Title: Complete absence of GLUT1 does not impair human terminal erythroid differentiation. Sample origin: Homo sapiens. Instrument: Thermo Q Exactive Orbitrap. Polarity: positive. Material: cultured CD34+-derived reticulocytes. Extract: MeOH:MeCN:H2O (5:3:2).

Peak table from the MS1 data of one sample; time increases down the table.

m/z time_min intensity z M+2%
147.1167 1.89 2.1e4 - -
410.4101 1.89 2.0e4 - -
303.0580 1.89 1.7e4 - -
225.1122 1.89 1.6e4 - -
301.2846 1.90 1.7e5 - -
290.2686 1.90 1.1e5 - -
285.2897 1.90 1.0e5 - -
145.1042 1.90 9.4e4 - -
318.2999 1.90 8.9e4 - -
207.1239 1.90 7.2e4 - -
195.1143 1.90 6.2e4 - -
299.3054 1.90 6.1e4 - -
296.2556 1.90 5.9e4 - -
337.1157 1.90 4.0e4 - -
152.0164 1.90 3.6e4 - -
122.9642 1.90 2.2e4 - -
124.9646 1.90 2.2e4 - -
209.1168 1.90 2.1e4 - -
463.1298 1.90 1.3e4 - -
217.9564 1.90 1.3e4 - -
362.2169 1.91 3.6e4 - -
367.1725 1.91 2.8e4 - -
190.9667 1.91 1.7e4 - -
387.2736 1.91 1.8e5 1 -
151.1117 1.91 1.5e5 - -
272.2581 1.91 1.4e5 1 -
405.2843 1.91 1.3e5 - -
254.2476 1.91 1.0e5 - -
422.3107 1.91 6.9e4 - -
369.2633 1.91 5.6e4 - -
443.2401 1.91 4.4e4 - -
200.9956 1.91 4.0e4 - -
135.0029 1.91 2.7e4 - -
341.2504 1.91 2.7e4 - -
347.1598 1.91 2.6e4 - -
687.2148 1.91 2.6e4 - -
548.3707 1.91 1.7e4 - -
155.9936 1.91 1.6e4 - -
327.1798 1.91 1.5e4 - -
223.9882 1.92 1.5e5 - -
80.9486 1.92 9.9e4 - -
90.9773 1.92 8.4e4 - -
187.1303 1.92 4.0e4 - -
788.5456 1.92 3.5e4 1 -
622.4071 1.92 3.3e4 - -
167.1431 1.92 2.9e4 - -
226.9513 1.92 2.8e4 - -
772.5498 1.92 2.7e4 - -
526.3135 1.92 2.1e4 - -
281.1735 1.92 1.9e4 - -
158.9640 1.92 1.9e4 - -
224.9878 1.92 1.7e4 - -
241.1433 1.92 1.4e4 - -
255.1952 1.92 1.2e4 - -
228.2321 1.93 8.7e4 - -
163.1148 1.93 6.7e4 - -
375.1549 1.93 3.4e4 - -
330.2273 1.93 2.4e4 - -
357.2455 1.93 2.4e4 - -
127.0939 1.93 2.1e4 - -
245.2109 1.93 2.0e4 - -
216.9226 1.93 2.0e4 - -
309.1683 1.93 1.4e4 - -
263.1250 1.93 1.3e4 - -
298.2738 1.94 1.6e5 - -
365.2772 1.94 1.3e5 - -
244.2633 1.94 9.4e4 1 -
271.2741 1.94 8.5e4 - -
227.2004 1.94 6.8e4 - -
280.2632 1.94 6.4e4 - -
240.2320 1.94 6.3e4 - -
502.2919 1.94 5.6e4 - -
258.2062 1.94 5.6e4 - -
161.1324 1.94 2.9e4 - -
215.1640 1.94 2.5e4 - -
237.1470 1.94 2.1e4 - -
136.0757 1.94 2.1e4 - -
624.3501 1.94 1.8e4 - -
311.2210 1.94 1.6e4 - -
434.0499 1.94 1.5e4 - -
289.2009 1.94 1.4e4 - -
237.1121 1.94 1.4e4 - -
352.2244 1.94 1.6e5 - -
236.1619 1.94 1.0e5 - -
197.1535 1.94 7.7e4 - -
179.1429 1.94 5.4e4 - -
133.1013 1.94 4.9e4 - -
191.1039 1.94 3.9e4 - -
236.2370 1.94 2.6e4 - -
140.0889 1.94 1.9e4 - -
223.1316 1.94 1.5e4 - -
259.1690 1.95 8.4e4 - -
395.2422 1.95 3.3e4 - -
286.2737 1.95 3.1e4 - -
144.1382 1.95 2.7e4 - -
345.1442 1.95 2.5e4 - -
141.1272 1.95 2.2e4 - -
344.2063 1.95 2.2e4 - -
93.0705 1.95 2.1e4 - -
299.1098 1.96 6.1e4 - -
